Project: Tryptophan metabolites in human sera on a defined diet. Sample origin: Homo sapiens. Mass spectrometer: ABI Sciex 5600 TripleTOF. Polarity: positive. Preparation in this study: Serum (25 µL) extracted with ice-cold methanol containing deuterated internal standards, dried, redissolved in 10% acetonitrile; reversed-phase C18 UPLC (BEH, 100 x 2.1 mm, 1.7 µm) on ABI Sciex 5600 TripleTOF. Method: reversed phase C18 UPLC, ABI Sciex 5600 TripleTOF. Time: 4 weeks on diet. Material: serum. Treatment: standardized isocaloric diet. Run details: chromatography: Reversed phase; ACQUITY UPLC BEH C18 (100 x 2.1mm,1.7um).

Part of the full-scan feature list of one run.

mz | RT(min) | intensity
429.426 | 12.27 | 1.0e2
383.288 | 12.31 | 3.7e2
234.116 | 12.31 | 2.8e2
239.116 | 12.31 | 2.4e2
213.133 | 12.31 | 1.4e2
188.073 | 12.31 | 9.3e1
435.373 | 12.34 | 7.3e2
418.306 | 12.34 | 5.9e2
440.323 | 12.34 | 5.9e2
375.283 | 12.34 | 5.6e2
365.237 | 12.34 | 5.5e2
395.375 | 12.34 | 5.2e2
491.381 | 12.34 | 4.9e2
383.340 | 12.34 | 3.8e2
396.291 | 12.34 | 2.8e2
319.226 | 12.34 | 2.5e2
324.221 | 12.34 | 2.3e2
486.424 | 12.34 | 1.9e2
84.003 | 12.34 | 1.8e2
237.136 | 12.34 | 1.4e2
235.158 | 12.34 | 1.3e2
118.133 | 12.34 | 1.3e2
90.514 | 12.34 | 1.2e2
441.352 | 12.34 | 1.1e2
197.137 | 12.34 | 9.3e1
123.090 | 12.38 | 3.4e2
117.969 | 12.38 | 2.9e2
213.171 | 12.42 | 6.9e2
335.165 | 12.42 | 6.0e2
235.195 | 12.42 | 6.0e2
125.107 | 12.42 | 3.9e2
215.149 | 12.42 | 3.9e2
381.236 | 12.42 | 3.0e2
266.203 | 12.42 | 2.8e2
377.279 | 12.42 | 2.7e2
312.289 | 12.42 | 2.7e2
478.356 | 12.42 | 2.5e2
179.125 | 12.42 | 2.0e2
140.080 | 12.42 | 1.5e2
277.249 | 12.42 | 1.3e2
401.268 | 12.42 | 1.2e2
95.093 | 12.42 | 1.0e2
169.103 | 12.42 | 9.3e1
91.061 | 12.46 | 1.9e2
207.196 | 12.50 | 5.9e2
189.183 | 12.50 | 4.3e2
226.205 | 12.50 | 3.4e2
415.367 | 12.50 | 3.1e2
384.356 | 12.50 | 2.1e2
169.139 | 12.50 | 1.4e2
55.044 | 12.50 | 1.3e2
221.141 | 12.50 | 1.0e2
464.343 | 12.54 | 6.8e2
399.313 | 12.54 | 4.1e2
492.380 | 12.54 | 3.9e2
439.318 | 12.54 | 3.4e2
491.285 | 12.54 | 3.3e2
330.270 | 12.54 | 2.6e2
243.134 | 12.54 | 2.0e2
323.184 | 12.54 | 1.9e2
183.156 | 12.54 | 1.2e2
123.127 | 12.54 | 9.9e1
267.226 | 12.57 | 4.4e2
309.202 | 12.57 | 3.8e2
475.346 | 12.57 | 3.1e2
153.142 | 12.57 | 2.9e2
135.129 | 12.57 | 2.4e2
181.142 | 12.57 | 1.3e2
276.225 | 12.61 | 4.5e2
223.193 | 12.61 | 3.0e2
479.391 | 12.61 | 2.3e2
237.210 | 12.61 | 2.0e2
370.803 | 12.61 | 1.8e2
499.356 | 12.61 | 1.7e2
207.123 | 12.61 | 1.5e2
405.346 | 12.61 | 1.3e2
407.254 | 12.61 | 1.2e2
351.220 | 12.61 | 1.2e2
205.179 | 12.61 | 1.1e2
223.157 | 12.61 | 9.3e1
469.336 | 12.65 | 6.3e2
351.258 | 12.65 | 2.4e2
412.324 | 12.65 | 1.8e2
319.228 | 12.69 | 6.1e2
409.393 | 12.69 | 5.3e2
225.172 | 12.69 | 4.0e2
279.227 | 12.69 | 2.5e2
293.207 | 12.69 | 2.5e2
363.224 | 12.69 | 1.6e2
197.102 | 12.69 | 1.4e2
153.106 | 12.69 | 1.2e2
311.256 | 12.69 | 1.1e2
447.352 | 12.73 | 4.9e2
350.269 | 12.73 | 2.5e2
463.398 | 12.73 | 2.3e2
469.377 | 12.73 | 1.8e2
307.187 | 12.73 | 1.6e2
247.158 | 12.73 | 8.8e1
262.282 | 12.77 | 7.4e2
390.315 | 12.77 | 4.8e2
446.330 | 12.77 | 4.4e2
435.332 | 12.77 | 2.9e2
273.200 | 12.77 | 2.4e2
352.286 | 12.77 | 1.7e2
419.367 | 12.77 | 1.7e2
367.254 | 12.80 | 4.6e2
345.186 | 12.80 | 3.0e2
313.179 | 12.80 | 2.5e2
433.274 | 12.80 | 1.8e2
199.188 | 12.80 | 1.2e2
334.201 | 12.80 | 1.1e2
471.356 | 12.84 | 5.0e2
277.250 | 12.84 | 1.6e2
189.131 | 12.88 | 4.5e2
456.408 | 12.88 | 4.3e2
412.378 | 12.88 | 4.1e2
409.270 | 12.88 | 4.0e2
251.191 | 12.88 | 3.5e2
349.232 | 12.88 | 3.4e2
483.412 | 12.88 | 3.4e2
309.241 | 12.88 | 2.8e2
374.272 | 12.88 | 2.0e2
263.192 | 12.88 | 1.9e2
280.295 | 12.88 | 1.7e2
313.321 | 12.88 | 1.2e2
267.154 | 12.88 | 1.1e2
351.830 | 12.88 | 1.0e2
495.317 | 12.92 | 6.6e2
215.203 | 12.92 | 3.0e2
352.258 | 12.92 | 2.3e2
454.350 | 12.96 | 4.2e2
480.363 | 12.96 | 3.3e2
355.301 | 12.96 | 3.1e2
370.302 | 12.96 | 2.8e2
277.172 | 12.96 | 2.3e2
362.314 | 12.96 | 2.2e2
255.188 | 12.96 | 2.0e2
353.276 | 12.96 | 1.9e2
321.244 | 12.96 | 1.6e2
363.258 | 12.96 | 1.6e2
158.169 | 12.96 | 9.6e1
356.336 | 13.00 | 2.0e2
301.176 | 13.00 | 1.9e2
397.357 | 13.00 | 1.9e2
183.156 | 13.00 | 1.4e2
291.228 | 13.00 | 1.0e2
245.252 | 13.00 | 9.5e1
171.118 | 13.03 | 6.5e2
221.213 | 13.03 | 6.3e2
229.167 | 13.03 | 6.2e2
163.128 | 13.03 | 4.6e2
227.189 | 13.03 | 4.2e2
296.252 | 13.03 | 4.1e2
203.200 | 13.03 | 3.3e2
359.331 | 13.03 | 2.7e2
69.049 | 13.03 | 2.5e2
234.117 | 13.03 | 1.3e2
184.092 | 13.07 | 4.9e2
393.345 | 13.07 | 4.6e2
372.399 | 13.07 | 2.7e2
406.303 | 13.07 | 2.6e2
213.138 | 13.07 | 2.4e2
390.819 | 13.07 | 2.3e2
336.169 | 13.07 | 2.3e2
407.295 | 13.07 | 1.9e2
353.318 | 13.07 | 1.8e2
420.807 | 13.07 | 1.6e2
291.189 | 13.11 | 6.8e2
263.228 | 13.11 | 6.6e2
337.205 | 13.11 | 6.2e2
80.055 | 13.11 | 4.3e2
335.259 | 13.11 | 4.1e2
108.090 | 13.11 | 4.0e2
404.328 | 13.11 | 3.5e2
347.199 | 13.11 | 3.2e2
269.204 | 13.11 | 3.1e2
488.885 | 13.11 | 2.9e2
150.142 | 13.11 | 2.4e2
485.370 | 13.11 | 2.4e2
136.125 | 13.11 | 2.4e2
307.259 | 13.11 | 2.2e2
293.244 | 13.11 | 1.9e2
199.116 | 13.11 | 1.4e2
100.964 | 13.11 | 1.3e2
99.977 | 13.11 | 1.2e2
90.514 | 13.11 | 1.0e2
186.204 | 13.15 | 6.8e2
249.210 | 13.15 | 5.9e2
237.210 | 13.15 | 1.4e2
279.226 | 13.19 | 6.4e2
237.174 | 13.19 | 6.2e2
425.815 | 13.19 | 4.0e2
444.851 | 13.19 | 3.8e2
381.783 | 13.19 | 3.5e2
95.093 | 13.19 | 3.2e2
436.337 | 13.19 | 3.1e2
400.820 | 13.19 | 3.1e2
365.273 | 13.19 | 2.7e2
121.112 | 13.19 | 2.2e2
317.208 | 13.19 | 1.6e2
